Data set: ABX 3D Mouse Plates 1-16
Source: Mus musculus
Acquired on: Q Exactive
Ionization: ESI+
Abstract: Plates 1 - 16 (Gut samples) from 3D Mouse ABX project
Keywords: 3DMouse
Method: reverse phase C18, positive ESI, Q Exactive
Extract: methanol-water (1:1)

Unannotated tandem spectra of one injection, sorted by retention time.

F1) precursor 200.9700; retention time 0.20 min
strong (>30%): 190.9888
medium (5-30%): 84.9598 102.9703 134.9989 153.0095 162.9939 172.9781 191.9897 200.9729
weak (<5%): 56.9652 116.9883 120.9809 135.9998 144.9832 154.0101 163.9947 182.9617

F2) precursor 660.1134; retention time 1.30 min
strong (>30%): 264.0175 282.0291 453.0602
medium (5-30%): 283.0316 454.0598
weak (<5%): 85.8647 256.0483 358.9306 553.6172 647.7491

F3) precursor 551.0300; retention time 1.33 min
strong (>30%): 264.0184 282.0285 453.0592
medium (5-30%): 62.9850 73.0709 86.0968 260.0711 394.2102 460.0098 551.0358
weak (<5%): 56.0691

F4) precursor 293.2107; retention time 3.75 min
strong (>30%): 95.0492 151.1119 275.2009 293.2087
medium (5-30%): 67.0547 69.0703 81.0336 81.0701 83.0858 91.0543 93.0700 95.0857 99.0806 107.0859 115.0867 119.0860 137.0599 137.0962 149.0964 163.1120 177.1280 223.1338

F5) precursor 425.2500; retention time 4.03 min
strong (>30%): 425.2558
medium (5-30%): 52.9464 59.0496 70.0653 86.0966 270.2324 335.2176 352.2411

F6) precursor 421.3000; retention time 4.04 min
strong (>30%): 421.3048
medium (5-30%): 70.0656 86.0966 131.1185 200.0352 300.6967

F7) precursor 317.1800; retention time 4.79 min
strong (>30%): 317.1791
medium (5-30%): 56.9653 146.9969 277.1104
weak (<5%): 50.0674 170.8085 176.1066 182.1122 199.0347 199.0539 210.9326 243.1529 273.1225 275.9835

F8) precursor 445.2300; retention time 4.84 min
strong (>30%): 445.2298
medium (5-30%): 75.0268 81.0699 85.9937 153.0998 185.1338 374.6576

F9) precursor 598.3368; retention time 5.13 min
strong (>30%): 162.0552 180.1022 190.0501 208.0608
medium (5-30%): 163.0586 181.1055
weak (<5%): 86.0968 191.0531 209.0643

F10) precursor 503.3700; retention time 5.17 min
strong (>30%): 503.3720
medium (5-30%): 86.0967 109.1004 148.0047 200.9690
weak (<5%): 54.0700

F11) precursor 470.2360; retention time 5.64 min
strong (>30%): 411.1989 429.2089
medium (5-30%): 104.1071 307.1151 409.1837 447.2165
weak (<5%): 52.9888 53.9262 71.0669 174.9900 184.0731 190.0128 201.0371 335.1442 337.1619 412.2022 430.2129

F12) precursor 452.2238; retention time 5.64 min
strong (>30%): 411.1991 429.2092
medium (5-30%): 307.1139 333.1300 335.1447 409.1836 430.2132
weak (<5%): 107.0855 177.0370 184.9233 217.0692 311.2578 336.1494 337.1617 375.1640 407.1711 410.1922 412.2032 413.1784 428.2078 429.2679 431.1935

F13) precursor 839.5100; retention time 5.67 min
strong (>30%): 411.1983 429.2087
medium (5-30%): 86.0967 408.1744 409.1814 410.1917 412.2025 426.1845 427.1924 428.2024 430.2102 446.2108 447.2138 465.2213
weak (<5%): 84.0808 357.2795 406.1587 407.1682 424.1699 425.1802 445.2041 452.2272

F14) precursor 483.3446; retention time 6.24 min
strong (>30%): 333.2414
medium (5-30%): 54.0022 63.8953 78.1031 104.1073 184.0742 326.2966

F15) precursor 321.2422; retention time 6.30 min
strong (>30%): 123.0804 179.1433
medium (5-30%): 54.0348 81.0703 83.0858 86.0834 95.0860 105.0700 151.1118 159.1176 265.1796

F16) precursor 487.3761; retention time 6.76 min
strong (>30%): 337.2732 487.3764
medium (5-30%): 155.0095 189.2305

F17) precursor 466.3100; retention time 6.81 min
strong (>30%): 317.2454 466.3066
weak (<5%): 89.0597 194.1270 217.1660 259.1903 313.2752 318.2506 328.2851

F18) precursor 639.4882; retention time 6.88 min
strong (>30%): 339.2216 357.2320
medium (5-30%): 321.2105 340.2244 375.2422 639.4880
weak (<5%): 358.2366 362.2371 400.8421 465.2061 546.9556 551.5574

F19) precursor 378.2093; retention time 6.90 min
strong (>30%): 335.1671 337.1827 355.1930
medium (5-30%): 123.0442 333.1507 338.1841 354.1890 361.2742 378.2096
weak (<5%): 81.0701 105.8857 341.3734 342.3091 352.3585 373.8174

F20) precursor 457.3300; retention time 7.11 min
strong (>30%): 321.2776 457.3293
medium (5-30%): 322.2805
weak (<5%): 62.0781 67.9497 74.1074 113.0947 115.0367 122.8489 407.0844

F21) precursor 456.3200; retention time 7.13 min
strong (>30%): 321.2766 456.3219
medium (5-30%): 115.0367
weak (<5%): 98.9840 148.0303 155.0097 262.7245 322.2786 337.6906 403.2048 423.9042

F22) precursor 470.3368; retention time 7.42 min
strong (>30%): 321.2767 470.3374
weak (<5%): 98.9844 155.0104 172.0495 213.0890 249.1905 322.2798 337.9001 392.4514

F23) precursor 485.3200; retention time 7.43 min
strong (>30%): 187.0366 321.2764 485.3247
medium (5-30%): 117.8414 273.0010

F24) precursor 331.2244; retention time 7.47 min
strong (>30%): 331.2244
medium (5-30%): 55.9349
weak (<5%): 72.9377 78.9149 90.9478 171.0154 192.1226 281.0828 282.1073 285.8551 301.0880 308.8703 328.1122

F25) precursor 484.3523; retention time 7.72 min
strong (>30%): 321.2766 484.3529
weak (<5%): 51.9129 79.0700 322.2806 326.2908 349.4000

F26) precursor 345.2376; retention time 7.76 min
strong (>30%): 345.2385
medium (5-30%): 321.2303
weak (<5%): 50.9449 90.9226 213.0638 322.2288

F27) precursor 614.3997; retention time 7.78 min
strong (>30%): 334.1591
medium (5-30%): 55.9349 90.9478 151.9766 165.9715 183.9818 255.0676 256.0752 275.0727 277.0885 278.0965 291.1033 295.0991 332.1435 335.1626
weak (<5%): 71.9297 72.9374 113.9763 131.9872 155.9869 238.0659 264.0802

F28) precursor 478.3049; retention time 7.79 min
strong (>30%): 315.2296 478.3054
weak (<5%): 62.9821 90.0757 352.7928 400.3686 402.9479

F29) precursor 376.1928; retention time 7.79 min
strong (>30%): 335.1669
medium (5-30%): 123.0442 331.1359 333.1515 334.1593 336.1691
weak (<5%): 55.9349 90.9478 146.9751 155.9869 165.9716 183.9820 237.0570 243.0679 255.0681 273.1249 275.0729 278.0972 283.1142 329.1190 332.1425 353.1798

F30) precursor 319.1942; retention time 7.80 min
strong (>30%): 319.1945
medium (5-30%): 56.9652
weak (<5%): 51.9612 59.0729 73.0455 123.0441 176.1610

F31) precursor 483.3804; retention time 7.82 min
strong (>30%): 483.3846
medium (5-30%): 187.0372 321.2770 453.3750
weak (<5%): 60.0234 84.0807 84.8659 128.0175 399.3270

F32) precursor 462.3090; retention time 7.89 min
strong (>30%): 299.2353 462.3137
medium (5-30%): 126.9989 165.0898 337.2524 391.0229
weak (<5%): 80.9483 90.9969

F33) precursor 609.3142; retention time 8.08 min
strong (>30%): 269.0161 447.2258
medium (5-30%): 124.9373 609.3145
weak (<5%): 59.0496 69.0326 90.9767 105.9985 155.9232 158.9486 264.9123 591.3138

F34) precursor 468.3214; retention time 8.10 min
strong (>30%): 468.3213
medium (5-30%): 172.0504 319.2606
weak (<5%): 98.9841 123.9996 155.0111 158.0753 159.1959 187.0381 238.1647 300.9649 405.0062

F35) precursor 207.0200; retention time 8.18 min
strong (>30%): 115.9642 133.9748
medium (5-30%): 116.9727 165.9909 184.0018
weak (<5%): 74.9380 84.9455 102.9563 113.9638 156.9909 165.1135

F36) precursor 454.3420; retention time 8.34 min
strong (>30%): 454.3424
medium (5-30%): 172.0497 305.2818
weak (<5%): 66.0561 69.0826 84.9215 213.0890 263.8435

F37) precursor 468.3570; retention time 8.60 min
strong (>30%): 468.3581
medium (5-30%): 186.0656 305.2822
weak (<5%): 134.9389 155.0101 187.0715 245.0699 414.9032

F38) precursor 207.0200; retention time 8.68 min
strong (>30%): 115.9642 133.9748
medium (5-30%): 116.9722 165.9909 184.0016
weak (<5%): 113.9640 114.9663 124.0869 131.9747 132.9764 134.9724 142.9744 156.9908 165.1134

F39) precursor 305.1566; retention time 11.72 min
strong (>30%): 305.1569
medium (5-30%): 90.9767
weak (<5%): 52.9689 59.9657 64.9778 249.0980 262.0546 265.9159

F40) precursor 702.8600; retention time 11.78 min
strong (>30%): 90.9767 158.9642 226.9517
medium (5-30%): 362.9268
weak (<5%): 227.9560 294.9383 430.9141

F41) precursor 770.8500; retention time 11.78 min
strong (>30%): 90.9767 158.9643 226.9518
medium (5-30%): 362.9268 430.9144
weak (<5%): 227.9554 294.9385

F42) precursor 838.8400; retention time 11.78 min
strong (>30%): 90.9767 158.9643 226.9518
medium (5-30%): 362.9268 430.9144
weak (<5%): 227.9552 294.9390

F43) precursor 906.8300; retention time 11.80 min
strong (>30%): 90.9767 158.9643 226.9518
medium (5-30%): 362.9269 430.9142
weak (<5%): 227.9556 294.9381 498.9012

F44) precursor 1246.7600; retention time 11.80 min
strong (>30%): 90.9768 226.9518
medium (5-30%): 158.9643 362.9282 430.9145
weak (<5%): 54.0021 54.0050 57.9879 91.9316 285.7862 294.9386 391.7133 443.2786 498.9035 751.3826

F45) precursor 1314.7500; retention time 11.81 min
strong (>30%): 158.9643 226.9519
medium (5-30%): 90.9766 362.9279 430.9137
weak (<5%): 73.0799 77.0299 77.9365 294.9385 902.9345 1149.6818

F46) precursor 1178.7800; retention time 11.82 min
strong (>30%): 90.9767 158.9647 226.9523
medium (5-30%): 362.9277 430.9135 498.8965 1087.9777
weak (<5%): 143.1292 165.2003 538.2426

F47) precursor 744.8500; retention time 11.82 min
strong (>30%): 64.9778 200.9524 336.9270
medium (5-30%): 226.9507
weak (<5%): 392.1461 704.7205
